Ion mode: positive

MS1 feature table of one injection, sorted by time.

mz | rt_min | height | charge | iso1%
311.001 | 0.65 | 3.5e4 | - | -
265.954 | 0.65 | 2.2e4 | - | -
379.038 | 0.65 | 7.8e3 | - | -
405.209 | 0.65 | 6.6e3 | - | -
1220.567 | 0.65 | 6.1e3 | - | -
203.096 | 0.65 | 4.0e3 | - | -
154.998 | 0.65 | 3.6e3 | - | -
1101.558 | 0.65 | 3.5e3 | - | -
382.029 | 0.65 | 3.5e3 | - | -
1119.659 | 0.65 | 2.1e3 | - | -
550.828 | 0.65 | 2.1e3 | - | -
270.129 | 0.65 | 2.1e3 | - | -
188.019 | 0.65 | 1.7e3 | - | -
1114.982 | 0.73 | 1.5e3 | - | -
1115.025 | 0.76 | 4.2e3 | - | -
984.312 | 0.76 | 3.5e3 | - | -
1337.878 | 0.76 | 2.8e3 | - | -
551.353 | 0.76 | 2.7e3 | - | -
307.977 | 0.78 | 9.6e2 | - | -
1218.520 | 0.81 | 2.4e3 | - | -
1360.711 | 0.84 | 1.3e3 | - | -
309.986 | 0.87 | 3.7e3 | - | -
307.986 | 0.87 | 1.7e3 | - | -
810.476 | 0.87 | 1.5e3 | - | -
203.096 | 0.95 | 3.0e3 | - | -
311.002 | 0.98 | 2.1e4 | - | -
313.992 | 0.98 | 5.2e3 | - | -
405.455 | 0.98 | 3.1e3 | - | -
551.337 | 0.98 | 2.7e3 | - | -
405.214 | 0.98 | 2.0e3 | - | -
223.566 | 1.00 | 3.1e3 | - | -
308.977 | 1.00 | 2.7e3 | - | -
562.363 | 1.00 | 2.1e3 | - | -
1126.595 | 1.00 | 1.6e3 | - | -
265.954 | 1.03 | 2.0e4 | - | -
312.998 | 1.03 | 1.0e4 | - | -
1362.766 | 1.03 | 4.3e3 | - | -
309.009 | 1.03 | 1.6e3 | - | -
309.004 | 1.06 | 2.7e4 | - | -
562.328 | 1.06 | 3.1e3 | - | -
309.986 | 1.06 | 3.1e3 | - | -
610.319 | 1.06 | 2.5e3 | - | -
307.989 | 1.09 | 5.0e3 | - | -
642.275 | 1.09 | 2.8e3 | - | -
304.629 | 1.14 | 2.5e3 | - | -
1119.656 | 1.14 | 1.9e3 | - | -
235.176 | 1.19 | 2.1e4 | - | -
818.398 | 1.19 | 5.8e3 | - | -
611.277 | 1.19 | 4.9e3 | - | -
223.564 | 1.19 | 4.5e3 | - | -
1102.771 | 1.19 | 3.7e3 | - | -
265.949 | 1.19 | 3.2e3 | - | -
1419.694 | 1.19 | 2.9e3 | - | -
818.873 | 1.19 | 2.5e3 | - | -
1280.559 | 1.22 | 4.4e3 | - | -
154.999 | 1.22 | 3.5e3 | - | -
1101.632 | 1.25 | 1.1e4 | - | -
304.645 | 1.25 | 6.4e3 | - | -
154.001 | 1.25 | 5.8e3 | - | -
1218.520 | 1.25 | 4.4e3 | - | -
821.892 | 1.25 | 3.7e3 | - | -
311.005 | 1.25 | 3.0e3 | - | -
308.010 | 1.25 | 2.8e3 | - | -
611.301 | 1.25 | 2.7e3 | - | -
1103.636 | 1.28 | 2.3e3 | - | -
984.313 | 1.31 | 3.3e3 | - | -
155.000 | 1.31 | 2.8e3 | - | -
1217.606 | 1.31 | 2.0e3 | - | -
309.004 | 1.38 | 3.0e4 | - | -
311.001 | 1.38 | 3.0e4 | - | -
1123.717 | 1.38 | 1.5e4 | - | -
312.998 | 1.38 | 1.0e4 | - | -
810.340 | 1.38 | 1.0e4 | 1 | 32
304.646 | 1.38 | 7.3e3 | - | -
1125.727 | 1.38 | 3.8e3 | - | -
309.986 | 1.38 | 3.7e3 | - | -
609.205 | 1.38 | 1.7e3 | - | -
265.954 | 1.41 | 2.0e4 | - | -
267.951 | 1.41 | 1.8e4 | - | -
1217.643 | 1.41 | 2.0e3 | - | -
1123.056 | 1.41 | 1.5e3 | - | -
269.948 | 1.44 | 5.0e3 | - | -
1080.220 | 1.44 | 4.5e3 | - | -
609.324 | 1.44 | 2.6e3 | - | -
265.956 | 1.44 | 2.0e3 | - | -
822.411 | 1.47 | 4.2e3 | - | -
811.942 | 1.47 | 2.5e3 | - | -
154.000 | 1.50 | 5.1e3 | - | -
1233.547 | 1.57 | 3.9e3 | - | -
311.001 | 1.60 | 2.7e4 | - | -
540.612 | 1.60 | 9.1e3 | - | -
313.991 | 1.60 | 4.5e3 | - | -
1218.467 | 1.60 | 4.5e3 | - | -
550.836 | 1.60 | 4.3e3 | - | -
117.590 | 1.60 | 4.1e3 | - | -
550.852 | 1.60 | 4.0e3 | - | -
203.096 | 1.60 | 3.7e3 | - | -
1102.531 | 1.60 | 3.1e3 | - | -
812.382 | 1.63 | 1.6e3 | - | -
378.036 | 1.66 | 3.4e4 | - | -
